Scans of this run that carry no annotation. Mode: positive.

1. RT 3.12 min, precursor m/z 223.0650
99.077(53), 134.938(24), 163.044(92), 166.989(45), 177.020(43), 194.015(22), 200.033(37), 200.973(39), 205.158(49), 207.032(80), 209.014(100)

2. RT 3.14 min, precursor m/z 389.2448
132.083(34), 144.081(20), 146.056(20), 154.988(9), 167.990(15), 179.011(11), 188.072(64), 231.090(11), 231.118(12), 288.961(15), 312.777(9), 343.247(17), 359.058(12), 389.246(100)

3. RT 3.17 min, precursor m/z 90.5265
76.512(10), 79.018(72), 87.004(54), 87.506(12), 88.022(100), 90.529(14)

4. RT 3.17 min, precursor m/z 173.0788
122.021(4), 129.060(7), 130.060(7), 131.033(19), 131.085(8), 131.936(16), 133.930(9), 149.939(6), 150.018(13), 162.007(9), 164.067(8), 169.989(7), 170.058(9), 173.077(100)

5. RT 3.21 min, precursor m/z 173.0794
125.990(8), 129.995(9), 131.067(7), 131.930(18), 132.003(5), 143.996(9), 149.941(27), 150.012(24), 151.930(8), 154.939(6), 165.003(7), 169.018(5), 173.080(100)

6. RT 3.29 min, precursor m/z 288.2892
82.944(8), 106.083(11), 152.998(12), 159.032(9), 189.962(12), 192.853(10), 220.929(11), 242.023(10), 243.929(8), 252.997(9), 261.824(11), 269.956(9), 286.278(9), 288.292(100)

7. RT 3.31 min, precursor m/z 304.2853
86.062(4), 122.081(10), 133.066(4), 165.961(3), 193.087(3), 195.107(3), 232.017(5), 245.081(3), 256.265(3), 274.900(4), 286.985(4), 287.076(3), 302.267(10), 304.287(100)

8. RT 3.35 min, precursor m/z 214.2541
84.958(14), 125.987(19), 129.029(8), 131.929(17), 133.923(8), 144.004(5), 146.998(8), 149.016(6), 149.939(11), 152.946(8), 169.953(7), 193.996(6), 196.989(10), 214.252(100)

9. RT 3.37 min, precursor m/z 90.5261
77.998(10), 79.017(27), 87.006(11), 88.023(100)

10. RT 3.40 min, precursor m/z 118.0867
117.929(9), 118.048(6), 118.068(11), 118.088(100)

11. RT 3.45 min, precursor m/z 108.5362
87.004(100), 95.032(84), 98.002(70), 104.014(86)

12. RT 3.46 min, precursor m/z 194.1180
89.060(11), 89.076(7), 102.989(6), 107.045(5), 127.041(5), 135.006(11), 135.046(5), 137.073(5), 149.135(5), 151.051(6), 163.071(3), 170.974(5), 177.986(8), 194.119(100)

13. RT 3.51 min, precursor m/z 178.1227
74.931(20), 76.927(12), 101.003(14), 119.040(14), 131.000(32), 138.102(11), 148.074(10), 149.011(10), 154.081(18), 159.011(17), 168.961(16), 172.948(17), 174.979(17), 178.123(100)

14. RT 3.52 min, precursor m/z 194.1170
89.061(7), 95.085(8), 135.044(9), 140.035(7), 142.951(7), 150.934(9), 153.016(13), 163.086(8), 176.970(14), 179.944(9), 183.010(8), 183.080(10), 185.000(8), 194.118(100)

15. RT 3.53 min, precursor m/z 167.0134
84.958(100), 102.969(12), 124.086(8), 125.986(22), 126.034(11), 143.994(11), 148.088(9), 149.011(8), 149.076(7), 151.016(10)

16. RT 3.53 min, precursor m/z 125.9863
84.047(11), 84.959(100), 102.962(19), 123.024(12), 125.989(23)

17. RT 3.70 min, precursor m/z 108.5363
77.001(72), 87.004(41), 90.951(34), 95.013(56), 95.067(44), 96.008(100)

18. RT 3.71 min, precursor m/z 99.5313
81.071(75), 87.007(100), 90.939(66), 97.009(87)

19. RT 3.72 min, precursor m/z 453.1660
137.973(12), 148.047(10), 218.954(10), 255.963(9), 270.287(12), 330.012(13), 332.143(11), 332.874(11), 355.215(13), 367.818(10), 376.708(14), 378.043(9), 388.918(13), 453.171(100)

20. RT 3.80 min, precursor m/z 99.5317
77.978(21), 79.019(71), 88.024(60), 90.947(32), 96.009(100), 97.031(36)

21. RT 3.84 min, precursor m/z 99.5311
77.998(55), 87.001(100), 88.008(89), 96.005(100)

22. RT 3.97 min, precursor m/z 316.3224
147.120(20), 165.057(11), 192.977(15), 194.991(10), 195.020(14), 222.997(10), 246.860(10), 254.985(11), 291.902(11), 293.068(13), 298.237(11), 298.304(32), 308.968(12), 316.323(100)

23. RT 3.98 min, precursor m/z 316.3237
123.113(5), 149.061(9), 188.962(5), 201.142(5), 202.109(6), 208.848(5), 219.931(8), 225.042(10), 237.020(5), 284.180(7), 287.153(6), 293.118(6), 299.964(5), 316.320(100)

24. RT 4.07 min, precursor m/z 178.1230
154.939(5), 178.124(100)

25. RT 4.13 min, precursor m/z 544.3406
168.205(14), 182.993(12), 184.072(100), 197.976(12), 214.961(13), 235.201(13), 340.188(17), 374.218(13), 392.973(12), 451.488(19), 498.486(13), 519.005(20), 528.023(12), 544.347(72)

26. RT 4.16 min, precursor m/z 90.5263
79.019(19), 85.519(8), 87.004(25), 88.024(100)

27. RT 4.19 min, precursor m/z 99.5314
87.005(25), 90.949(31), 95.010(26), 96.010(100)

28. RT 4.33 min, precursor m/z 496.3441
124.996(11), 125.034(5), 184.074(100), 186.083(5), 194.938(8), 215.132(6), 260.875(8), 352.977(5), 385.912(5), 387.942(5), 396.074(5), 432.827(5), 477.699(5), 496.338(34)

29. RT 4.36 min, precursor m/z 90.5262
79.018(40), 87.005(22), 88.024(100)

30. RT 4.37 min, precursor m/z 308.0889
77.041(9), 151.042(10), 171.042(23), 205.994(10), 241.165(9), 258.271(9), 264.926(10), 267.058(30), 274.101(11), 285.078(100), 286.079(28), 303.088(35), 304.088(10), 308.089(22)

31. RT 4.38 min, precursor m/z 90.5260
79.025(18), 83.968(18), 87.023(14), 88.023(100)

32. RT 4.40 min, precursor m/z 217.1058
134.967(13), 141.008(16), 159.007(22), 165.014(12), 167.986(18), 174.957(12), 176.943(10), 177.013(11), 184.835(11), 194.940(11), 194.962(10), 196.033(14), 205.010(14), 217.104(100)

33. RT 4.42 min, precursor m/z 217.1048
135.923(4), 138.055(4), 151.935(3), 174.959(4), 174.978(7), 177.945(5), 193.951(5), 195.022(2), 196.025(4), 212.996(4), 214.844(4), 217.105(100)

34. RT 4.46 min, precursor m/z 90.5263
79.019(79), 87.004(100), 87.993(22), 88.026(89)

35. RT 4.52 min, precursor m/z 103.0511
78.989(5), 79.020(47), 84.959(5), 88.023(100), 88.090(2), 97.029(46), 100.031(9), 103.049(7)

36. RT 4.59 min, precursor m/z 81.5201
76.511(35), 78.958(9), 79.018(100)

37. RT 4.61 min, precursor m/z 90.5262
76.514(12), 79.013(15), 85.521(10), 87.006(36), 88.024(100)

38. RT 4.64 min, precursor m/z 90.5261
79.018(24), 87.004(22), 87.503(7), 88.022(100), 88.525(10)

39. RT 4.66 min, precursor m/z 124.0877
82.028(8), 88.024(10), 100.032(17), 108.960(8), 113.145(10), 113.950(9), 113.966(31), 124.087(100)

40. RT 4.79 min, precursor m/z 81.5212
76.457(13), 76.494(9), 76.514(18), 76.658(8), 76.705(17), 78.666(11), 79.018(100)

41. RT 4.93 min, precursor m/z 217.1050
153.970(4), 160.985(6), 169.994(6), 174.958(4), 174.985(4), 177.010(6), 184.116(4), 191.957(3), 194.980(4), 195.017(14), 208.138(4), 217.105(100)

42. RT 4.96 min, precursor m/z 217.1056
116.002(5), 133.932(14), 134.012(6), 151.938(13), 152.940(4), 177.014(8), 192.960(7), 197.026(6), 217.105(100)

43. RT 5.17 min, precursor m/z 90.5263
79.018(80), 87.001(31), 88.023(100), 88.120(6)

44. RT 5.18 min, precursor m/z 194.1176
89.058(14), 112.114(11), 115.045(11), 135.042(31), 151.935(12), 153.067(12), 170.954(15), 194.119(100)

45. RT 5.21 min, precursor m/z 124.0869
82.946(12), 113.036(13), 124.087(100)

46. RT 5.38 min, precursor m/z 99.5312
77.999(27), 88.023(76), 97.011(100), 97.028(27)

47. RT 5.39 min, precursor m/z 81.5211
76.516(25), 78.908(13), 79.018(100), 79.058(19), 79.521(15)

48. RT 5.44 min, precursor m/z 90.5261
79.018(44), 79.518(7), 84.391(10), 88.023(100), 88.524(19)

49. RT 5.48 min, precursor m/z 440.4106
139.072(4), 196.972(3), 252.947(4), 283.268(15), 291.895(4), 340.293(7), 340.326(27), 352.124(4), 357.858(4), 374.915(4), 395.009(5), 398.815(3), 400.061(5), 440.415(100)

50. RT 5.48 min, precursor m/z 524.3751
86.099(7), 104.105(13), 125.002(11), 168.108(6), 184.074(81), 185.075(13), 258.111(9), 281.050(7), 328.992(6), 342.919(6), 400.922(5), 461.041(7), 498.490(6), 524.370(100)

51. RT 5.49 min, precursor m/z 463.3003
143.087(12), 226.071(11), 271.099(8), 272.985(9), 314.950(10), 337.166(16), 379.445(15), 382.907(9), 397.871(8), 405.246(8), 423.888(12), 426.417(10), 460.319(11), 463.307(100)

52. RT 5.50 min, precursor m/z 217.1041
80.945(9), 129.070(6), 140.995(7), 151.942(9), 152.950(9), 156.937(10), 162.077(7), 175.954(6), 177.961(11), 193.961(7), 194.985(20), 195.015(9), 195.083(10), 217.104(100)

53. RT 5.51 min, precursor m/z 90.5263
79.019(19), 86.892(8), 87.005(21), 88.023(100)

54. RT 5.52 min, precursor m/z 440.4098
113.966(14), 161.006(14), 173.969(16), 178.892(12), 224.972(10), 283.268(31), 324.682(13), 340.321(51), 349.058(11), 353.173(10), 363.315(12), 374.895(14), 396.985(11), 440.414(100)

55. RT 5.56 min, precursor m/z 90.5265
87.006(20), 88.025(100), 88.120(5)

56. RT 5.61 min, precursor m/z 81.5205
79.018(94), 79.038(100)

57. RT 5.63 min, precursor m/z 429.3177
184.073(9), 186.903(12), 199.951(10), 287.191(10), 288.822(10), 295.822(12), 325.057(13), 371.268(11), 378.091(11), 383.332(10), 393.858(13), 398.892(13), 406.930(10), 429.315(100)

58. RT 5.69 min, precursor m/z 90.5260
77.995(10), 79.017(18), 87.002(19), 88.023(100)

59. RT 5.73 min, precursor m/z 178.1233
101.005(5), 119.034(7), 119.048(11), 121.081(9), 126.971(9), 131.004(17), 136.931(6), 137.965(6), 140.029(4), 149.011(5), 159.005(14), 168.993(9), 178.124(100)

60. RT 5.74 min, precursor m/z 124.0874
84.961(8), 88.021(19), 100.022(10), 100.034(17), 100.127(5), 113.964(11), 124.087(100)

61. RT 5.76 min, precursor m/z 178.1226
115.998(6), 119.051(34), 131.002(11), 132.946(6), 134.886(5), 135.926(10), 149.012(11), 159.011(5), 178.125(100)

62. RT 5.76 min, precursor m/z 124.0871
113.964(4), 124.087(100)

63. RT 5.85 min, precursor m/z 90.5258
79.018(17), 86.018(7), 87.006(4), 88.023(100)

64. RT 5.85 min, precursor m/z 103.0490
79.019(45), 88.023(100), 97.029(75), 97.116(2), 100.030(7)

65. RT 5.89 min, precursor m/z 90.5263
79.016(40), 87.005(29), 88.023(100)

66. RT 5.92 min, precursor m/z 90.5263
79.018(9), 87.003(25), 87.051(12), 88.024(100)

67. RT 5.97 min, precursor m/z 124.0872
83.046(9), 84.961(7), 100.028(10), 105.067(9), 107.070(18), 113.963(9), 124.087(100)

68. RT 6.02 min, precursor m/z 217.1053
133.928(5), 151.939(8), 171.991(6), 175.093(5), 176.970(9), 177.000(10), 177.020(11), 199.096(6), 206.030(11), 213.045(11), 217.105(100)

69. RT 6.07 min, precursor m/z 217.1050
74.929(10), 87.044(15), 152.898(10), 154.940(12), 174.953(10), 175.956(22), 193.100(14), 194.974(10), 199.006(10), 199.130(8), 203.141(15), 206.019(15), 212.991(5), 217.105(100)

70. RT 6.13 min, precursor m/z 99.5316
87.003(100), 88.004(39), 88.022(57), 89.005(45), 90.948(29), 97.010(76)

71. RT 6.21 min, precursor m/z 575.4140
97.992(4), 237.967(4), 256.955(6), 304.949(4), 362.871(4), 396.912(4), 406.926(5), 451.905(5), 456.204(4), 497.179(5), 518.247(4), 540.500(5), 573.106(4), 575.409(100)

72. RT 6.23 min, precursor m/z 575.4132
194.995(9), 374.884(6), 392.031(7), 409.877(6), 481.163(9), 483.051(6), 507.496(7), 510.906(8), 515.075(6), 534.010(7), 552.849(6), 558.315(6), 573.025(9), 575.412(100)

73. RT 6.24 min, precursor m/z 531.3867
187.011(3), 191.042(2), 240.908(2), 256.962(3), 389.678(2), 394.858(3), 404.892(2), 424.870(2), 460.978(3), 493.382(2), 519.524(2), 529.299(2), 529.435(2), 531.387(100)

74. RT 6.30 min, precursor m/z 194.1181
133.085(8), 134.919(5), 135.038(22), 172.955(9), 178.939(6), 181.018(10), 194.120(100)

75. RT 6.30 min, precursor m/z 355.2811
75.025(10), 98.971(10), 129.092(9), 144.000(9), 150.095(9), 191.040(9), 218.069(9), 265.088(10), 268.910(9), 306.897(11), 331.298(12), 334.868(14), 349.321(9), 355.282(100)

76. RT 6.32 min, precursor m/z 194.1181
116.968(6), 123.076(7), 135.044(31), 140.999(11), 151.941(9), 157.982(9), 170.964(10), 172.942(7), 178.989(12), 194.118(100)

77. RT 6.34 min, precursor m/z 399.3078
126.036(9), 152.106(15), 165.084(16), 187.906(11), 228.914(11), 264.022(11), 267.849(15), 279.019(10), 288.019(9), 315.143(10), 360.422(11), 362.889(11), 374.068(10), 399.307(100)

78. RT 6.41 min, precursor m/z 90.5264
79.019(24), 82.014(6), 87.001(12), 87.057(5), 88.023(100)

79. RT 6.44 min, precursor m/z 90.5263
78.001(11), 79.017(11), 87.005(22), 88.023(100), 89.000(3)

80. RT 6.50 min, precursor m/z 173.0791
112.954(6), 125.987(7), 131.030(11), 131.928(22), 132.003(4), 133.929(9), 139.982(8), 141.160(7), 147.021(17), 149.943(18), 160.994(15), 167.948(5), 173.079(100)

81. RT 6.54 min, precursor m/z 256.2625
80.948(9), 84.960(7), 88.072(6), 97.068(7), 148.900(8), 173.083(7), 175.975(7), 177.004(6), 177.111(6), 198.864(7), 207.059(6), 212.828(5), 250.940(6), 256.265(100)

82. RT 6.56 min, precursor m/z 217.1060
116.987(10), 173.137(6), 176.947(8), 193.979(12), 194.989(7), 195.983(24), 196.043(12), 213.142(12), 217.102(100)

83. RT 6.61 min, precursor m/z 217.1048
80.947(9), 116.075(10), 134.961(14), 151.941(11), 153.935(9), 174.957(9), 177.119(12), 192.969(9), 194.941(11), 194.985(9), 195.998(12), 212.845(14), 212.995(9), 217.107(100)

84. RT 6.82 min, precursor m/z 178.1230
101.071(11), 119.053(7), 153.935(7), 178.124(100)

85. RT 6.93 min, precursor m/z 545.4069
261.876(7), 316.020(6), 361.087(8), 367.202(6), 368.192(7), 395.483(10), 396.088(6), 427.057(7), 439.010(7), 481.971(7), 497.077(6), 498.990(6), 510.007(14), 545.403(100)

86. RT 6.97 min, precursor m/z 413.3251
90.975(5), 118.935(7), 216.921(6), 258.036(7), 300.969(6), 312.292(6), 328.896(8), 343.849(5), 354.227(5), 361.260(15), 367.197(5), 393.319(9), 398.072(6), 413.320(100)

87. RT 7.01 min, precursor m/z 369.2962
80.946(6), 138.904(4), 178.064(5), 194.836(5), 195.014(4), 217.960(5), 237.137(5), 243.939(5), 256.928(5), 284.194(8), 340.911(5), 353.794(7), 367.238(4), 369.299(100)

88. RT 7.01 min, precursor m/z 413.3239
80.949(12), 82.945(12), 110.070(6), 245.110(6), 272.102(5), 288.935(6), 315.999(6), 332.918(5), 337.172(6), 338.973(6), 356.199(6), 356.891(5), 367.192(16), 413.323(100)

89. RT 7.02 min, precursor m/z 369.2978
200.023(8), 219.130(9), 221.999(7), 229.104(10), 231.900(8), 282.852(7), 288.982(7), 292.943(12), 299.965(6), 304.860(8), 312.023(7), 347.049(7), 367.204(10), 369.300(100)

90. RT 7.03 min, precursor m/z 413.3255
158.982(8), 210.955(7), 215.063(6), 217.923(7), 226.951(7), 245.975(7), 268.914(7), 288.924(7), 341.233(8), 360.065(6), 369.420(7), 411.266(6), 411.309(6), 413.326(100)

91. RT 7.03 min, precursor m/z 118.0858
116.972(20), 118.019(7), 118.086(100)

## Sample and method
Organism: Mus musculus
Mass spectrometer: Bruker impact HD (Q-TOF)
Study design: Untargeted metabolomics of maternal and fetal samples from mice at embryonic day 15.5 in a maternal immune stimulation (MIA) pregnancy model.
This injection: time: embryonic day 15.5
Study: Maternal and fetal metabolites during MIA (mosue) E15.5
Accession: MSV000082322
